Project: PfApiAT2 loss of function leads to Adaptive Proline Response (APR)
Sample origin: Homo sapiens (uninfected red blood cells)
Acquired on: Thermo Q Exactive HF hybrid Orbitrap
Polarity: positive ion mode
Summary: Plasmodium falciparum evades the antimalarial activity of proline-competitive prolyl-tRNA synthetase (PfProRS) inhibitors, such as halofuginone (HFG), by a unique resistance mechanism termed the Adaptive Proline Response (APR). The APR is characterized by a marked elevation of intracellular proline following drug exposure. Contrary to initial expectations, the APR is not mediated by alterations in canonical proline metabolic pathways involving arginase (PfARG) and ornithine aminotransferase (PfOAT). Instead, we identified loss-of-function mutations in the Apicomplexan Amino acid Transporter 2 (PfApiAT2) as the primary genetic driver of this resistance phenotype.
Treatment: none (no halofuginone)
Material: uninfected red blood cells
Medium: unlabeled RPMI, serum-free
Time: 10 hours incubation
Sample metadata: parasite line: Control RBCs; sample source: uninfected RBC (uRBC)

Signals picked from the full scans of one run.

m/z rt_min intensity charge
721.333 15.44 2.7e5 -
796.839 15.44 2.7e5 -
797.315 15.44 2.6e5 -
757.500 15.44 2.5e5 -
757.199 15.44 2.3e5 -
797.104 15.46 3.5e5 -
215.088 15.46 2.5e5 -
757.298 15.46 2.8e5 -
84.960 15.47 4.1e5 -
721.238 15.50 2.5e5 -
797.211 15.51 2.4e5 1
118.086 15.52 9.0e5 -
186.214 15.52 4.7e5 -
796.947 15.53 3.4e5 -
797.158 15.53 2.6e5 -
796.999 15.54 3.1e5 -
118.086 15.54 1.0e6 -
797.157 15.55 3.6e5 -
186.213 15.57 4.8e5 -
757.199 15.58 2.8e5 -
721.286 15.58 2.3e5 -
118.086 15.59 1.0e6 -
721.430 15.61 2.5e5 -
797.053 15.61 3.3e5 -
124.087 15.61 2.6e5 -
125.986 15.62 9.3e5 -
186.213 15.62 4.4e5 -
187.218 15.62 2.5e5 -
72.081 15.62 2.4e5 -
118.086 15.64 1.1e6 -
797.052 15.65 3.1e5 -
721.240 15.65 2.8e5 -
797.264 15.66 2.9e5 -
124.087 15.67 2.8e5 -
182.985 15.67 1.4e6 -
125.986 15.67 9.2e5 -
796.892 15.67 2.7e5 -
187.218 15.67 2.5e5 -
757.399 15.71 2.4e5 -
797.107 15.71 2.8e5 -
758.549 15.71 2.6e5 -
118.086 15.72 1.0e6 -
334.310 15.72 2.1e6 -
118.065 15.72 6.1e5 -
721.287 15.72 2.6e5 -
797.211 15.72 2.4e5 1
187.218 15.76 2.6e5 -
186.215 15.76 4.0e5 -
125.986 15.77 8.3e5 -
102.128 15.77 5.2e5 -
118.086 15.78 1.0e6 -
757.249 15.78 2.9e5 -
186.213 15.79 4.7e5 -
796.999 15.80 2.6e5 -
721.380 15.81 2.7e5 -
118.086 15.83 1.1e6 -
187.218 15.85 2.4e5 -
125.986 15.86 9.0e5 -
757.201 15.86 3.2e5 -
757.299 15.86 2.3e5 1
118.086 15.87 1.1e6 -
757.400 15.87 2.7e5 -
721.430 15.90 2.7e5 -
187.218 15.92 2.3e5 -
118.086 15.92 1.1e6 -
125.986 15.94 9.1e5 -
757.400 15.94 2.7e5 -
721.240 15.95 2.7e5 -
203.223 15.97 1.1e6 -
215.088 15.97 2.6e5 -
141.958 15.97 1.7e6 -
171.149 15.98 4.3e5 -
83.060 15.99 3.0e5 -
